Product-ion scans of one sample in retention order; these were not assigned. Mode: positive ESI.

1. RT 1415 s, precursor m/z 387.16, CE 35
over 30% at m/z 225.00.
10 to 30% at m/z 225.96; 266.99; 297.42; 337.33.
up to 10% at m/z 257.08; 267.14; 297.31; 313.51; 314.77; 317.05; 337.23; 343.31; 343.82.

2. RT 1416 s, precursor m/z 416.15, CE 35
over 30% at m/z 389.09.
10 to 30% at m/z 390.10.
up to 10% at m/z 284.01; 317.05; 344.05.

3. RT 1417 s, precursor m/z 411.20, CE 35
over 30% at m/z 294.88; 394.04.
up to 10% at m/z 232.04; 258.67; 279.95; 281.01; 281.55; 296.00; 393.19; 395.03.

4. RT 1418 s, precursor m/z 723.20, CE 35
over 30% at m/z 590.96.
up to 10% at m/z 526.11.

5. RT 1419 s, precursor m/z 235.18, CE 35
over 30% at m/z 85.95.
up to 10% at m/z 86.96.

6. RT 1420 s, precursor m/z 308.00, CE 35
over 30% at m/z 201.89; 243.92; 265.86; 279.90.
10 to 30% at m/z 174.88; 208.00; 208.99; 243.04; 244.92; 280.93.
up to 10% at m/z 202.95; 209.98; 215.04; 266.86.

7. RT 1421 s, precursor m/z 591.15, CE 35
over 30% at m/z 301.00; 420.99; 438.96.
10 to 30% at m/z 282.99; 286.96; 291.04; 303.00; 439.99.
up to 10% at m/z 301.99; 411.03; 421.96; 422.17; 450.96; 572.94.

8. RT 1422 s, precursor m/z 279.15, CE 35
over 30% at m/z 162.79; 180.00; 262.00.
10 to 30% at m/z 144.95; 230.50; 234.81; 263.02.
up to 10% at m/z 97.91; 98.95; 180.97; 236.88; 238.84; 244.05; 261.00.

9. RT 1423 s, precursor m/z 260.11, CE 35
over 30% at m/z 97.92; 242.02.
up to 10% at m/z 98.92; 139.83; 140.02; 242.97.

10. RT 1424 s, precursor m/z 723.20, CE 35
over 30% at m/z 590.87.

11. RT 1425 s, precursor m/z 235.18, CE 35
over 30% at m/z 85.92.
up to 10% at m/z 87.00.

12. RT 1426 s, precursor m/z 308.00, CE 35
over 30% at m/z 201.92; 243.91; 265.83; 279.95.
10 to 30% at m/z 174.87; 208.96; 243.13; 244.96; 280.96.
up to 10% at m/z 179.97; 207.98; 222.81; 237.86; 266.83.

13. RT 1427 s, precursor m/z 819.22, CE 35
over 30% at m/z 333.01; 441.91; 494.88; 656.78.
10 to 30% at m/z 439.79; 440.89; 442.87; 443.90.
up to 10% at m/z 318.05; 345.90; 347.97; 534.01; 535.81; 656.07.

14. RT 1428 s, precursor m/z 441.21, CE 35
over 30% at m/z 324.84.
10 to 30% at m/z 423.73.
up to 10% at m/z 145.01; 162.79; 261.94; 288.74.

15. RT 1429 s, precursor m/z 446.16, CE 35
over 30% at m/z 347.08; 419.05.
10 to 30% at m/z 348.08; 374.05; 420.08.
up to 10% at m/z 202.95.

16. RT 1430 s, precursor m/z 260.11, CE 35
over 30% at m/z 97.95; 242.02.
up to 10% at m/z 98.98; 139.98; 243.10.

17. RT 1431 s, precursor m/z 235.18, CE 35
over 30% at m/z 85.96.
up to 10% at m/z 86.93.

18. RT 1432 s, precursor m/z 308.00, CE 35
over 30% at m/z 201.92; 243.99; 265.91; 279.90.
10 to 30% at m/z 174.91; 209.01; 243.16; 245.00.
up to 10% at m/z 179.96; 207.99; 215.08; 216.00; 266.86; 280.91.

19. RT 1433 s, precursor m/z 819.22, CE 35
over 30% at m/z 332.95; 439.83; 441.82; 494.87; 656.87.
10 to 30% at m/z 317.98; 345.83; 347.88; 437.96; 440.86; 442.88; 443.86; 535.78.
up to 10% at m/z 533.93.

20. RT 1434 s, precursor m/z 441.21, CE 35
over 30% at m/z 324.88.
10 to 30% at m/z 423.67.
up to 10% at m/z 162.85; 261.98; 288.78.

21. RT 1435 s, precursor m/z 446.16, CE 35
over 30% at m/z 347.01; 419.05.
10 to 30% at m/z 348.00; 420.10.
up to 10% at m/z 202.95; 316.01; 374.10.

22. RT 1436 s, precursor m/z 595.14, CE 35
over 30% at m/z 433.01; 442.96.
10 to 30% at m/z 286.85; 287.12; 291.01; 304.95; 316.91; 424.99; 426.93; 427.17; 433.97; 443.99; 566.27; 566.63.

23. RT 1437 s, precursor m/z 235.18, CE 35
over 30% at m/z 85.96.
up to 10% at m/z 86.96.

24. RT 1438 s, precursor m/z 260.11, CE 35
over 30% at m/z 97.91; 242.07.
up to 10% at m/z 98.87; 139.95; 243.05.

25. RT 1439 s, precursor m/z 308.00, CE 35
over 30% at m/z 201.90; 243.91; 265.82; 279.95.
10 to 30% at m/z 174.91; 207.97; 208.90; 244.96; 280.97.
up to 10% at m/z 179.93; 215.93; 237.88; 245.92; 266.83.

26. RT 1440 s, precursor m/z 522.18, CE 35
over 30% at m/z 349.00.
up to 10% at m/z 186.88; 330.93; 350.03; 366.52; 366.80; 486.92; 504.63.

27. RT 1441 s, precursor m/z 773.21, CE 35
over 30% at m/z 287.00; 449.00; 610.91.
up to 10% at m/z 288.08; 431.00; 449.81; 450.01; 611.82.

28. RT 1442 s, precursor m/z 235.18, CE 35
over 30% at m/z 86.00.
up to 10% at m/z 86.95.

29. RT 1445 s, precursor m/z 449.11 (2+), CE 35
over 30% at m/z 286.99.
10 to 30% at m/z 288.00.

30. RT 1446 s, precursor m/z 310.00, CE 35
over 30% at m/z 243.96; 245.96; 267.82; 281.92.
10 to 30% at m/z 201.88; 203.91; 244.96; 246.96; 282.92.
up to 10% at m/z 176.86; 208.00; 208.91; 268.79; 280.94.

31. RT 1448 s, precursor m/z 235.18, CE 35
over 30% at m/z 85.96.
up to 10% at m/z 86.91.

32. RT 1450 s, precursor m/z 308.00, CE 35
over 30% at m/z 201.87; 243.99; 265.92; 279.92.
10 to 30% at m/z 209.05; 245.00; 280.94.
up to 10% at m/z 174.92; 180.02; 207.97; 237.87; 245.92; 266.74; 266.96.

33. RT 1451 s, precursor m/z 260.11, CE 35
over 30% at m/z 97.96; 242.00.
up to 10% at m/z 98.91; 139.92; 140.09; 243.01.

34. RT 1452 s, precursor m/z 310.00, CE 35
over 30% at m/z 243.95; 246.01; 267.87; 281.92.
10 to 30% at m/z 201.92; 203.95; 245.00; 246.99; 280.94; 282.90.
up to 10% at m/z 176.85; 208.98; 266.89; 268.96.

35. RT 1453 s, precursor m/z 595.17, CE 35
over 30% at m/z 433.08.
10 to 30% at m/z 433.97.
up to 10% at m/z 442.94.

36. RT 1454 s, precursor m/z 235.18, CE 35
over 30% at m/z 85.96.
up to 10% at m/z 86.90.

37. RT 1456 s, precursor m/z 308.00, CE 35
over 30% at m/z 201.91; 243.95; 265.84; 279.95.
10 to 30% at m/z 209.01; 245.00; 280.94.
up to 10% at m/z 174.85; 179.99; 202.97; 207.94; 237.90; 266.73; 266.94.

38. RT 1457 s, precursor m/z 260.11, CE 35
over 30% at m/z 97.94; 242.04.
up to 10% at m/z 98.93; 243.00.

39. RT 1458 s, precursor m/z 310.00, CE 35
over 30% at m/z 243.98; 245.94; 267.82; 281.88.
10 to 30% at m/z 201.88; 203.81; 208.96; 244.98; 246.91; 266.84; 280.90; 282.91.
up to 10% at m/z 176.91; 268.79.

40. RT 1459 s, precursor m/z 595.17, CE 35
over 30% at m/z 433.09.
10 to 30% at m/z 434.00.

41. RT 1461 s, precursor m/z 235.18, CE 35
over 30% at m/z 85.95.
up to 10% at m/z 86.97.

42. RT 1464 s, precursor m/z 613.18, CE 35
over 30% at m/z 451.00.
10 to 30% at m/z 449.96; 452.04.
up to 10% at m/z 287.01; 287.92; 288.07; 398.19; 399.12; 399.35; 432.99; 449.00; 594.87.

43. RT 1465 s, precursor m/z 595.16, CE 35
over 30% at m/z 433.09.
10 to 30% at m/z 434.01.

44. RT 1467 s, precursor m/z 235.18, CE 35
over 30% at m/z 85.96.
up to 10% at m/z 86.95.

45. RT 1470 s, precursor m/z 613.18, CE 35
over 30% at m/z 451.01.
10 to 30% at m/z 452.04.
up to 10% at m/z 433.01; 449.10; 450.05; 594.91.

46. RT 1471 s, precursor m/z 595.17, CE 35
over 30% at m/z 433.04.
10 to 30% at m/z 433.98.

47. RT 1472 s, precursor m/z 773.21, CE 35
over 30% at m/z 286.98; 448.94; 610.86.
up to 10% at m/z 448.04; 610.02.

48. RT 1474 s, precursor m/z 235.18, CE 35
over 30% at m/z 85.91.
up to 10% at m/z 86.94.

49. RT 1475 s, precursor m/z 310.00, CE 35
over 30% at m/z 243.99; 245.92; 267.82; 281.91.
10 to 30% at m/z 201.91; 203.90; 209.03; 244.96; 246.92; 280.89; 282.92.
up to 10% at m/z 176.89; 239.82; 266.91.

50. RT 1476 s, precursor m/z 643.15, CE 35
over 30% at m/z 480.95.
10 to 30% at m/z 319.00.
up to 10% at m/z 320.07; 481.98.

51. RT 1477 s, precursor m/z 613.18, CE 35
over 30% at m/z 451.00.
10 to 30% at m/z 452.00.
up to 10% at m/z 433.10; 594.93.

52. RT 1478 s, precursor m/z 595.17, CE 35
over 30% at m/z 433.04.
10 to 30% at m/z 434.00.

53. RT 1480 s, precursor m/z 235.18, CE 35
over 30% at m/z 85.96.
up to 10% at m/z 86.95.

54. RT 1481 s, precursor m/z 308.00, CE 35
over 30% at m/z 201.86; 243.98; 265.84; 279.87.
10 to 30% at m/z 174.88; 209.00; 244.95; 266.89.
up to 10% at m/z 179.92; 202.91; 208.00; 237.89; 280.75; 280.94.

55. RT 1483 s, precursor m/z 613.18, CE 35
over 30% at m/z 450.99.
10 to 30% at m/z 452.09.
up to 10% at m/z 433.14; 450.24; 594.87; 595.08.

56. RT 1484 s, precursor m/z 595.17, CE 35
over 30% at m/z 433.08.
10 to 30% at m/z 434.02.

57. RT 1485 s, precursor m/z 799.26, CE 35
over 30% at m/z 433.05; 594.82.

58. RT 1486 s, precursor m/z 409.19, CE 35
over 30% at m/z 205.04.
10 to 30% at m/z 187.95.

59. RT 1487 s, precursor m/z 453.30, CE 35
over 30% at m/z 187.99; 205.00.
up to 10% at m/z 146.00; 205.90; 248.95.

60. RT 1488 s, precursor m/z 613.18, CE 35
over 30% at m/z 451.09.
10 to 30% at m/z 452.05.
up to 10% at m/z 433.05; 450.23; 594.87.

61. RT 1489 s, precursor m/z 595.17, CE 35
over 30% at m/z 433.06.
10 to 30% at m/z 434.08.

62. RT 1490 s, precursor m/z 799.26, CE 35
over 30% at m/z 433.09; 594.88.

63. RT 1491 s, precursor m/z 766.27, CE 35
over 30% at m/z 243.95; 330.97; 423.74; 469.02; 561.65.
10 to 30% at m/z 261.71; 405.69.
up to 10% at m/z 465.99; 471.10; 543.60; 559.98; 560.90; 662.79; 663.77.

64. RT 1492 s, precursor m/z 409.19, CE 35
over 30% at m/z 204.95.
10 to 30% at m/z 188.00.

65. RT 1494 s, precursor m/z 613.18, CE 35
over 30% at m/z 451.05.
10 to 30% at m/z 452.05.
up to 10% at m/z 433.09; 533.09; 594.93.

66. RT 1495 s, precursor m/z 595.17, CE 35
over 30% at m/z 433.09.
10 to 30% at m/z 434.08.

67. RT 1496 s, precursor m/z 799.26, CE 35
over 30% at m/z 432.99; 594.82.
up to 10% at m/z 635.96.

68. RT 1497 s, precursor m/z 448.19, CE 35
over 30% at m/z 259.08; 284.05; 301.09; 406.12; 430.15.
10 to 30% at m/z 260.09; 301.97; 302.17; 319.07; 431.13.
up to 10% at m/z 285.02; 365.51; 366.41; 407.11.

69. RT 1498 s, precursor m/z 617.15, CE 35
over 30% at m/z 455.05.
10 to 30% at m/z 453.10; 456.05; 573.13.
up to 10% at m/z 411.05; 450.98; 452.06; 454.12; 513.54; 574.11; 599.08.

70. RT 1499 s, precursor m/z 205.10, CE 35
over 30% at m/z 187.99.
10 to 30% at m/z 189.01.

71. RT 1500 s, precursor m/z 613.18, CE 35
over 30% at m/z 451.00.
10 to 30% at m/z 452.05.
up to 10% at m/z 433.05; 533.05; 594.95.

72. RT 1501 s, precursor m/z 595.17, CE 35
over 30% at m/z 433.04.
10 to 30% at m/z 434.08.

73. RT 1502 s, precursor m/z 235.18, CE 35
over 30% at m/z 85.91.
up to 10% at m/z 86.94; 216.00.

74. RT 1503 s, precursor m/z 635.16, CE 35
over 30% at m/z 473.05; 617.04.
10 to 30% at m/z 455.05; 474.02; 591.06; 618.01.
up to 10% at m/z 353.06; 411.12; 456.10; 471.00; 573.01; 573.21; 592.01; 592.17.

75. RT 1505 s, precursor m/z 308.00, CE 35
over 30% at m/z 201.92; 243.95; 265.82; 279.92.
10 to 30% at m/z 174.88; 244.96; 280.92.
up to 10% at m/z 202.81; 207.92; 208.97; 215.92; 222.88; 237.81; 266.88.

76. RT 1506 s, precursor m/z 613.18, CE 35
over 30% at m/z 450.99.
10 to 30% at m/z 452.03.
up to 10% at m/z 433.07; 533.04; 594.87.

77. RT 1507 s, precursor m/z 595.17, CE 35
over 30% at m/z 433.08.
10 to 30% at m/z 434.04.

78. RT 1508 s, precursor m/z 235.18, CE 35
over 30% at m/z 85.91.
up to 10% at m/z 86.96.

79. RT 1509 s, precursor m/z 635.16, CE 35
over 30% at m/z 473.07; 617.03.
10 to 30% at m/z 455.01; 474.09; 591.07; 592.13; 618.06.
up to 10% at m/z 411.09; 455.97; 456.18; 470.98; 553.78; 554.98; 573.15.

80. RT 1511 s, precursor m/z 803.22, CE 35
over 30% at m/z 317.03; 478.95; 640.81.
10 to 30% at m/z 302.04; 640.16.
up to 10% at m/z 284.90; 301.09; 622.02; 736.27; 736.69; 759.94; 783.64; 783.95; 787.84.

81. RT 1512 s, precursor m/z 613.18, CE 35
over 30% at m/z 451.01.
10 to 30% at m/z 452.05.
up to 10% at m/z 433.06; 533.00; 594.89.

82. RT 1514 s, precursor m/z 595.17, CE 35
over 30% at m/z 433.09.
10 to 30% at m/z 434.04.

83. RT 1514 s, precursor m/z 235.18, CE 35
over 30% at m/z 85.91.
up to 10% at m/z 86.93.

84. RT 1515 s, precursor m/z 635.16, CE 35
over 30% at m/z 473.10; 617.09.
10 to 30% at m/z 455.06; 474.05; 591.09; 618.09.
up to 10% at m/z 352.99; 411.09; 429.08; 456.07; 471.00; 573.10; 592.10; 624.21.

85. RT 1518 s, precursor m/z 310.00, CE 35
over 30% at m/z 243.91; 245.93; 267.83; 281.87.
10 to 30% at m/z 176.91; 201.86; 203.91; 209.04; 244.95; 246.96; 280.86; 281.08; 282.99.
up to 10% at m/z 268.82.

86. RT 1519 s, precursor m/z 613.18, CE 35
over 30% at m/z 451.04.
10 to 30% at m/z 452.04.
up to 10% at m/z 433.05; 533.12; 594.91.

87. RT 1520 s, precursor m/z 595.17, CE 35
over 30% at m/z 433.06.
10 to 30% at m/z 434.00.

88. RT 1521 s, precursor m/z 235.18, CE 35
over 30% at m/z 85.92.
up to 10% at m/z 86.94.

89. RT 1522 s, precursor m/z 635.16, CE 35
over 30% at m/z 473.01; 617.03.
10 to 30% at m/z 455.01; 474.06; 591.06; 618.05.
up to 10% at m/z 353.00; 429.07; 456.00; 471.05; 475.00; 544.94; 573.08; 592.12.

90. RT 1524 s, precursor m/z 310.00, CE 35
over 30% at m/z 246.00; 267.83; 281.99.
10 to 30% at m/z 176.87; 203.96; 243.96; 245.00; 246.99; 280.96; 282.97.
up to 10% at m/z 201.84; 207.97; 208.99; 266.82.

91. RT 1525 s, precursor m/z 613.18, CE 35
over 30% at m/z 451.05.
10 to 30% at m/z 452.03; 594.85.
up to 10% at m/z 433.07; 533.06.

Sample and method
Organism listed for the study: Lotus japonicus
Mass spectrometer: LTQ-FT (Thermo Fisher Scientific)
Sample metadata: tissue: stem; ecotype: MG-20; organism: Lotus japonicus
Title: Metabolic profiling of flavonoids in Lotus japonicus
